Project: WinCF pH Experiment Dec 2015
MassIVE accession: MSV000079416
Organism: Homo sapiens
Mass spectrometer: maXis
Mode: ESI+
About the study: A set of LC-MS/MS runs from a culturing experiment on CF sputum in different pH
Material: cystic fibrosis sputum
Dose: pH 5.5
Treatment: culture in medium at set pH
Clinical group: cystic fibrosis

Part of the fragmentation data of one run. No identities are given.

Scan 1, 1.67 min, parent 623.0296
623.0263, 91
558.0165, 64
552.8534, 43
541.0140, 36
540.0054, 100
477.9901, 36
430.9020, 36
426.9618, 31
423.0887, 45
331.2448, 45
323.9764, 38
313.9749, 32
310.9843, 48
300.9076, 30
296.9755, 33
232.0674, 34
133.0828, 34
122.0564, 29

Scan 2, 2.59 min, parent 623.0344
623.0292, 100
617.8367, 35
558.0121, 33
540.0184, 38
512.2552, 60
511.2434, 33
469.0280, 34
416.9612, 35
415.9713, 33
409.9882, 35
357.1755, 49
331.9545, 56
303.1396, 43
268.0321, 35
265.1789, 46
227.0586, 33
141.1030, 39
134.0938, 36

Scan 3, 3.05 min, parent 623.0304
623.0250, 100
545.6835, 39
540.0020, 99
508.9088, 41
476.8750, 39
463.3793, 41
454.2667, 46
374.9725, 39
297.1505, 46
283.1424, 40
257.0391, 41
244.1203, 41
237.0623, 48
226.0562, 39
205.1049, 50
187.1115, 63
155.0771, 62
116.0723, 41

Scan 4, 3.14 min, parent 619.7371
582.2750, 78
572.4033, 84
546.9053, 74
520.7128, 69
483.0637, 100
479.8837, 74
470.8336, 76
453.2083, 74
443.1117, 81
437.8380, 94
412.8956, 74
332.0668, 69
318.1561, 75
306.8649, 79
255.1524, 84
171.0759, 85
168.0627, 74
137.0612, 97

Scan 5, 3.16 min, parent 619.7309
562.7554, 35
562.7156, 37
545.1072, 36
507.2010, 37
465.0836, 36
443.1114, 33
437.2846, 33
408.4356, 32
345.1512, 39
340.1392, 55
339.1646, 29
335.1639, 34
311.1731, 100
265.0912, 35
228.1321, 38
192.0739, 32
143.1291, 47
112.0512, 38

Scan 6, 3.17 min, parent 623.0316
623.0294, 100
540.0026, 65
520.9937, 35
518.2023, 36
504.1478, 38
476.6531, 30
415.9791, 31
368.1779, 32
311.1771, 30
308.9333, 31
274.1428, 41
216.0896, 33
212.0959, 27
205.1303, 32
183.0573, 36
181.0589, 29
129.0636, 32
127.0861, 32

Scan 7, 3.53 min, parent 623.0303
623.0352, 100
621.2856, 32
554.2148, 48
540.9892, 38
540.0137, 56
518.7504, 32
514.5029, 35
490.0580, 47
477.9866, 53
415.9673, 42
292.9434, 39
278.9830, 42
246.9723, 34
227.0826, 44
216.0898, 35
189.0827, 34
183.9812, 48
148.0559, 35

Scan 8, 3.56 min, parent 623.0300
623.0293, 100
576.2003, 29
540.0089, 57
475.9969, 41
472.2108, 29
444.8795, 29
438.2708, 28
433.1625, 32
433.1004, 30
430.1804, 36
349.1035, 29
347.3525, 37
310.1122, 31
241.0967, 30
231.1146, 31
200.1302, 30
187.1006, 31
153.0685, 39

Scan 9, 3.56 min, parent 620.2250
610.2554, 53
576.4580, 62
555.2074, 57
512.6783, 54
505.0681, 100
478.8783, 54
456.7827, 52
443.1172, 86
428.0965, 65
422.2184, 58
405.9007, 58
401.6623, 66
349.2113, 64
336.0674, 59
301.0733, 77
246.0827, 57
228.1353, 67
192.9926, 60

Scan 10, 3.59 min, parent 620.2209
585.2452, 89
543.8182, 59
542.0071, 80
541.5906, 65
521.6978, 73
520.9988, 76
426.8800, 72
360.0943, 76
345.1442, 100
297.1607, 68
286.1510, 95
284.0832, 74
229.1544, 81
189.0800, 68
181.0538, 97
136.0600, 88
122.0556, 65
115.0359, 66

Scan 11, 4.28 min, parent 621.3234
498.7442, 25
438.7457, 23
434.2268, 24
433.2005, 26
405.2116, 71
387.2060, 27
320.1226, 100
286.1376, 33
263.1012, 26
258.1436, 27
248.1674, 26
235.1015, 31
173.0937, 29
162.0863, 24
145.0583, 24
143.1147, 26
120.0800, 29
113.0658, 23

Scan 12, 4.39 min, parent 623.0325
623.0344, 100
610.2894, 28
558.0231, 53
540.0023, 52
451.7530, 28
387.1965, 31
376.9613, 28
373.1728, 29
368.1666, 34
319.0928, 30
306.0956, 30
275.9826, 34
266.1443, 31
248.1577, 34
238.0810, 31
211.1127, 30
205.0933, 26
185.0856, 34
